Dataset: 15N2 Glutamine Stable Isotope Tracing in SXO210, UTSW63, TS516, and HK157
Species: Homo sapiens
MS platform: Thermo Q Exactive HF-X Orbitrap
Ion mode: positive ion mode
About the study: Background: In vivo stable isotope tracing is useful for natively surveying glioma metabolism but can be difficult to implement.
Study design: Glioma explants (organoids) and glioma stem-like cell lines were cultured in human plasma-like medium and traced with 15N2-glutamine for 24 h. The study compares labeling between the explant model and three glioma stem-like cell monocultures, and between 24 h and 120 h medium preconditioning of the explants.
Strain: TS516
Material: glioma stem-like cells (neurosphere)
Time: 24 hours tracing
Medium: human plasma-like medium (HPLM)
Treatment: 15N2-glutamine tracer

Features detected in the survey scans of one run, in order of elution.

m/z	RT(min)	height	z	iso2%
146.925	10.24	4.3e4	-	-
146.980	10.24	2.5e4	-	-
168.945	10.26	3.4e4	-	-
160.096	10.26	3.0e4	-	-
303.902	10.26	2.6e4	-	-
297.099	10.26	2.6e4	-	-
205.154	10.28	5.7e4	-	-
314.917	10.28	3.5e4	-	-
294.876	10.28	3.4e4	-	-
299.060	10.28	2.7e4	-	-
156.990	10.28	2.4e4	-	-
388.225	10.28	2.3e4	-	-
219.026	10.28	2.2e4	-	-
159.112	10.30	3.0e4	-	-
400.886	10.30	2.2e4	-	-
251.053	10.32	5.0e4	-	-
360.864	10.32	2.8e4	-	-
194.997	10.32	2.5e4	-	-
378.900	10.32	2.3e4	-	-
200.967	10.32	2.2e4	-	-
77.071	10.32	2.1e4	-	-
402.990	10.34	5.0e4	-	-
398.849	10.34	4.1e4	-	-
94.045	10.34	3.7e4	-	-
72.081	10.34	3.7e4	-	-
334.959	10.34	2.9e4	-	-
91.054	10.36	2.0e5	-	-
387.016	10.36	1.4e5	-	-
366.031	10.36	9.5e4	-	-
381.008	10.36	7.1e4	-	-
122.106	10.36	6.9e4	-	-
393.024	10.36	6.1e4	-	-
172.922	10.36	5.2e4	-	-
408.998	10.36	4.8e4	-	-
144.065	10.36	4.3e4	-	-
388.013	10.36	3.9e4	-	-
419.314	10.36	3.3e4	-	-
167.996	10.36	3.1e4	-	-
138.066	10.36	2.9e4	-	-
127.050	10.36	2.8e4	-	-
347.043	10.36	2.3e4	-	-
234.076	10.38	3.4e5	1	-
130.049	10.38	3.2e5	-	-
365.034	10.38	3.1e5	-	-
371.042	10.38	1.5e5	-	-
350.057	10.38	9.8e4	-	-
248.034	10.38	9.0e4	-	-
85.041	10.38	8.7e4	-	-
538.166	10.38	5.4e4	-	-
631.168	10.38	5.2e4	1	-
88.039	10.38	4.6e4	-	-
287.086	10.38	4.3e4	-	-
372.039	10.38	4.2e4	-	-
252.048	10.38	4.1e4	-	-
232.060	10.38	4.0e4	-	-
424.971	10.38	2.8e4	-	-
89.079	10.38	2.5e4	-	-
188.896	10.38	2.2e4	-	-
265.111	10.40	1.5e5	-	-
149.057	10.40	1.4e5	-	-
102.055	10.40	1.2e5	-	-
134.966	10.40	3.1e4	-	-
270.953	10.40	3.0e4	-	-
204.097	10.40	2.9e4	-	-
124.085	10.40	2.9e4	-	-
432.084	10.40	2.4e4	-	-
141.065	10.40	2.4e4	-	-
447.027	10.42	1.2e5	-	-
463.001	10.42	8.2e4	-	-
85.041	10.42	6.6e4	-	-
484.983	10.42	6.4e4	-	-
469.009	10.42	5.0e4	-	-
118.065	10.42	3.6e4	-	-
156.948	10.42	3.6e4	-	-
245.076	10.42	3.3e4	-	-
287.027	10.42	3.1e4	-	-
139.987	10.42	2.8e4	-	-
331.152	10.42	2.8e4	-	-
144.047	10.42	2.8e4	-	-
300.860	10.42	2.2e4	-	-
171.112	10.44	2.3e5	-	-
91.054	10.44	2.0e5	-	-
184.073	10.44	1.9e5	-	-
249.071	10.44	1.7e5	-	-
102.127	10.44	5.4e4	-	-
90.074	10.44	4.6e4	-	-
166.086	10.44	3.9e4	-	-
250.068	10.44	3.6e4	-	-
157.097	10.44	3.0e4	-	-
272.049	10.44	2.9e4	-	-
262.050	10.44	2.8e4	-	-
404.175	10.44	2.8e4	-	-
239.105	10.44	2.4e4	-	-
85.028	10.44	2.3e4	-	-
182.891	10.44	2.1e4	-	-
174.886	10.46	1.6e5	-	-
309.087	10.46	1.5e5	-	-
160.060	10.46	1.3e5	-	-
403.130	10.46	9.3e4	-	-
235.091	10.46	9.1e4	-	-
301.042	10.46	8.9e4	-	-
356.074	10.46	8.6e4	-	-
271.053	10.46	7.8e4	-	-
74.060	10.46	7.6e4	-	-
205.081	10.46	7.1e4	-	-
414.783	10.46	6.3e4	-	-
224.838	10.46	6.0e4	-	-
177.086	10.46	6.0e4	-	-
180.086	10.46	5.4e4	-	-
284.869	10.46	5.3e4	-	-
450.992	10.46	4.8e4	-	-
226.179	10.46	4.7e4	-	-
378.056	10.46	4.0e4	-	-
220.915	10.46	3.8e4	-	-
134.044	10.46	3.8e4	-	-
220.886	10.46	3.4e4	-	-
164.091	10.46	2.5e4	-	-
307.025	10.46	2.5e4	-	-
93.070	10.46	2.4e4	-	-
365.205	10.46	2.2e4	-	-
200.102	10.46	2.2e4	-	-
244.190	10.46	2.2e4	-	-
278.861	10.48	2.9e5	-	-
262.887	10.48	2.5e5	-	-
132.065	10.48	1.2e5	-	-
300.842	10.48	1.1e5	-	-
294.834	10.48	1.0e5	-	-
358.871	10.48	6.8e4	-	-
382.835	10.48	6.8e4	-	-
316.816	10.48	6.3e4	-	-
374.845	10.48	5.9e4	-	-
429.010	10.48	5.8e4	-	-
398.809	10.48	5.7e4	-	-
338.798	10.48	5.7e4	-	-
310.200	10.48	5.3e4	-	-
183.964	10.48	5.2e4	-	-
322.824	10.48	4.8e4	-	-
198.866	10.48	3.8e4	-	-
198.088	10.48	3.5e4	-	-
227.063	10.48	3.2e4	-	-
472.974	10.48	3.0e4	-	-
488.949	10.48	3.0e4	-	-
204.912	10.48	2.8e4	-	-
217.081	10.48	2.7e4	-	-
85.076	10.48	2.6e4	-	-
196.868	10.50	3.0e5	-	-
285.068	10.50	1.7e5	-	-
212.841	10.50	3.6e4	-	-
492.814	10.50	2.9e4	-	-
151.096	10.50	2.7e4	-	-
193.133	10.50	2.5e4	-	-
266.114	10.50	2.3e4	-	-
276.961	10.51	3.4e4	-	-
224.907	10.51	2.7e4	-	-
238.852	10.51	2.4e4	-	-
122.056	10.55	5.9e4	-	-
572.825	10.57	2.1e4	-	-
122.071	10.59	8.9e4	-	-
240.093	10.59	2.4e4	-	-
337.886	10.61	2.1e4	-	-
164.929	10.63	7.7e4	-	-
118.064	10.63	2.6e4	-	-
220.924	10.65	5.1e4	-	-
252.048	10.65	3.3e4	-	-
89.107	10.65	2.7e4	-	-
470.841	10.65	2.6e4	-	-
258.880	10.65	2.5e4	-	-
138.066	10.65	2.4e4	-	-
110.060	10.65	2.3e4	-	-
167.996	10.65	2.3e4	-	-
152.056	10.67	2.3e4	-	-
136.061	10.69	1.9e5	-	-
503.967	10.69	2.5e4	-	-
340.880	10.69	2.2e4	-	-
304.898	10.71	8.2e4	-	-
338.883	10.71	7.6e4	-	-
467.008	10.71	5.7e4	-	-
162.899	10.71	5.5e4	-	-
466.011	10.71	5.3e4	-	-
481.985	10.71	3.2e4	-	-
309.164	10.71	2.4e4	-	-
89.034	10.71	2.3e4	-	-
444.029	10.73	1.6e5	-	-
445.026	10.73	1.4e5	-	-
176.875	10.73	7.0e4	-	-
224.836	10.73	5.1e4	-	-
382.875	10.73	4.4e4	-	-
398.849	10.73	3.9e4	-	-
487.993	10.73	2.7e4	-	-
175.143	10.75	1.4e5	-	-
294.876	10.75	3.4e4	-	-
149.059	10.75	2.2e4	-	-
112.895	10.77	6.0e4	-	-
420.830	10.77	2.8e4	-	-
400.886	10.77	2.4e4	-	-
107.966	10.77	2.2e4	-	-
172.115	10.77	2.2e4	-	-
104.992	10.79	1.4e5	-	-
368.999	10.79	4.7e4	-	-
507.940	10.79	3.0e4	-	-
